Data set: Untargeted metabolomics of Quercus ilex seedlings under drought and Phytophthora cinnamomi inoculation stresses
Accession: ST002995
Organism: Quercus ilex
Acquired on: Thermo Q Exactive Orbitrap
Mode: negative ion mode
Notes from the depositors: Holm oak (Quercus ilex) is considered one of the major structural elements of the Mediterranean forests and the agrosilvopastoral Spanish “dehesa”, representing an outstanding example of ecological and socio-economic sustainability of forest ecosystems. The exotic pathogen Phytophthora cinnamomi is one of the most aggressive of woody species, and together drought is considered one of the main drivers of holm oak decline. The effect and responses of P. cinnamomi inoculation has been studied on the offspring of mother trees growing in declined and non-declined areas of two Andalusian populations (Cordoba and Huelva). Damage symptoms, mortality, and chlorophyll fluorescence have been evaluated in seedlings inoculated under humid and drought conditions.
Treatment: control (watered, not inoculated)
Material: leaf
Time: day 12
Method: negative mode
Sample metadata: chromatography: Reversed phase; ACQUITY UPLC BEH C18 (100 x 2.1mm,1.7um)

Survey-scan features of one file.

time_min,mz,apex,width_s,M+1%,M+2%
5.93,569.223,4.7e6,3,30,-
5.93,443.132,4.4e6,4,18,-
5.93,523.164,2.3e6,3,-,-
5.93,507.187,1.6e6,3,-,-
5.93,547.201,1.5e6,4,-,-
5.93,595.202,1.4e6,4,48,-
5.93,637.211,1.4e6,2,-,-
5.93,611.255,1.4e6,7,38,-
5.93,515.174,9.2e5,3,-,-
5.93,481.130,9.2e5,3,-,-
5.93,585.218,5.4e5,7,-,-
5.94,359.134,2.6e6,4,-,-
5.94,499.195,2.3e6,4,24,-
5.94,695.507,1.2e6,3,-,-
5.94,595.169,9.7e5,5,38,-
5.94,581.153,8.5e5,4,-,-
5.94,465.115,7.8e5,3,-,-
5.94,526.214,7.8e5,4,-,-
5.94,565.143,6.6e5,3,-,-
5.94,503.154,5.6e5,3,-,-
5.96,463.218,4.6e6,4,27,-
5.96,561.195,4.0e6,4,22,-
5.96,555.208,3.7e6,4,34,-
5.96,855.365,3.4e6,3,54,-
5.96,1019.412,3.2e6,2,-,-
5.96,641.154,2.9e6,4,41,-
5.96,572.198,2.3e6,4,29,-
5.96,555.170,2.0e6,4,29,-
5.96,131.071,1.6e6,4,-,-
5.96,465.198,1.1e6,11,23,-
5.96,527.234,9.0e5,5,-,-
5.96,621.183,8.5e5,4,-,-
5.96,435.224,7.0e5,10,-,-
5.96,639.160,6.2e5,3,-,-
5.96,497.166,6.1e5,11,38,-
5.96,91.460,5.9e5,11,-,-
5.96,560.138,5.3e5,4,-,-
5.97,539.234,3.0e6,5,23,-
5.97,627.138,2.0e6,4,39,-
5.97,441.176,1.6e6,3,28,-
